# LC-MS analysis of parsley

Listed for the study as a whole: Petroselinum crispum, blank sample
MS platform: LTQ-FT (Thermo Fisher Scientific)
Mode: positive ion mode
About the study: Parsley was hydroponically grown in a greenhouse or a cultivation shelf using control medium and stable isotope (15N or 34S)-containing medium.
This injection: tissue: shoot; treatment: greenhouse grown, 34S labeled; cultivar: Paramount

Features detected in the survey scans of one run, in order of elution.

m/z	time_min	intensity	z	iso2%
344.1340	41.51	3.0e4	1	-
552.5306	41.51	2.7e4	-	-
441.2330	41.51	2.4e4	1	-
581.5996	41.54	3.9e4	-	-
526.2109	41.54	3.7e4	-	-
650.0199	41.54	3.4e4	-	-
613.9095	41.54	2.9e4	-	-
736.6870	41.54	2.5e4	-	-
690.6468	41.54	2.5e4	-	-
480.4535	41.54	2.4e4	-	-
483.2630	41.57	2.8e4	-	-
896.4135	41.57	2.4e4	1	-
385.1857	41.60	9.1e4	1	-
295.1024	41.60	4.3e4	-	-
397.1889	41.63	7.9e4	1	-
453.1554	41.63	5.6e4	1	-
437.1814	41.63	3.7e4	1	-
379.1783	41.63	3.2e4	-	-
942.4555	41.63	2.6e4	-	-
530.1871	41.67	9.0e4	1	-
495.1499	41.67	7.8e4	1	-
445.2070	41.67	2.7e4	1	-
459.2802	41.70	4.4e4	1	-
326.1809	41.70	3.5e4	1	-
339.0922	41.73	3.3e4	1	-
526.2388	41.73	2.9e4	-	-
339.1075	41.77	5.9e4	1	-
612.2502	41.77	3.2e4	1	-
498.2548	41.77	2.8e4	1	-
350.2174	41.80	4.8e4	1	-
465.1393	41.80	4.3e4	1	-
552.2290	41.80	2.3e4	1	-
547.2391	41.83	3.3e4	1	-
506.1660	41.83	3.2e4	-	-
492.2078	41.83	2.9e4	1	-
542.2599	41.87	9.6e4	1	-
363.1802	41.87	6.3e4	1	-
347.1701	41.87	4.7e4	1	-
647.2186	41.90	5.2e4	1	-
693.3335	41.90	4.1e4	1	-
800.4320	41.90	3.5e4	1	-
467.2490	41.90	3.1e4	-	-
390.1396	41.93	1.2e5	1	-
484.2755	41.93	5.9e4	1	-
412.2179	41.93	5.6e4	1	-
538.2862	41.93	4.0e4	-	-
480.4779	41.93	2.6e4	-	-
418.2470	41.96	2.6e4	1	-
521.1294	41.96	2.5e4	1	-
483.2025	41.99	1.1e5	1	11
464.2129	41.99	5.7e4	1	-
427.2360	41.99	4.1e4	1	-
432.1503	41.99	3.9e4	1	-
463.2688	41.99	3.9e4	-	-
650.0518	41.99	3.4e4	-	-
526.2346	41.99	3.4e4	-	-
787.2664	41.99	2.9e4	1	-
404.2281	41.99	2.4e4	-	-
717.2605	41.99	2.3e4	1	-
387.2014	42.02	6.7e4	1	-
467.2284	42.02	4.1e4	1	-
581.6075	42.02	3.2e4	-	-
413.1444	42.02	2.8e4	-	-
552.5287	42.02	2.3e4	-	-
550.1396	42.05	7.4e4	1	-
517.2858	42.05	5.3e4	1	-
509.1769	42.05	4.9e4	1	-
548.1439	42.05	4.4e4	1	-
581.6269	42.05	4.1e4	-	-
613.9389	42.05	3.3e4	-	-
690.6793	42.05	2.9e4	-	-
562.3438	42.05	2.8e4	1	-
552.5463	42.05	2.5e4	-	-
736.7224	42.05	2.4e4	-	-
463.2178	42.09	5.7e4	1	21
347.1338	42.09	4.7e4	-	-
526.2179	42.09	3.3e4	-	-
555.2417	42.09	3.3e4	-	-
274.1286	42.12	2.5e4	-	-
613.9180	42.12	2.4e4	-	-
465.2332	42.15	7.9e4	1	-
447.2227	42.15	4.7e4	1	-
612.2502	42.15	3.7e4	1	-
399.1650	42.15	2.4e4	-	-
541.3222	42.18	3.2e4	1	-
350.2174	42.24	9.4e4	1	-
547.2389	42.24	7.4e4	1	-
547.3329	42.24	6.4e4	1	-
585.2882	42.24	2.7e4	1	-
592.3907	42.24	2.7e4	1	-
442.1708	42.28	3.5e4	1	-
512.2339	42.31	5.1e4	1	-
526.1953	42.31	2.6e4	-	-
650.0011	42.31	2.6e4	-	-
613.8936	42.31	2.5e4	-	-
355.1963	42.34	1.1e5	1	-
542.2448	42.34	6.9e4	1	-
352.1603	42.34	4.7e4	1	-
393.1523	42.34	4.1e4	1	-
586.2496	42.34	2.3e4	-	-
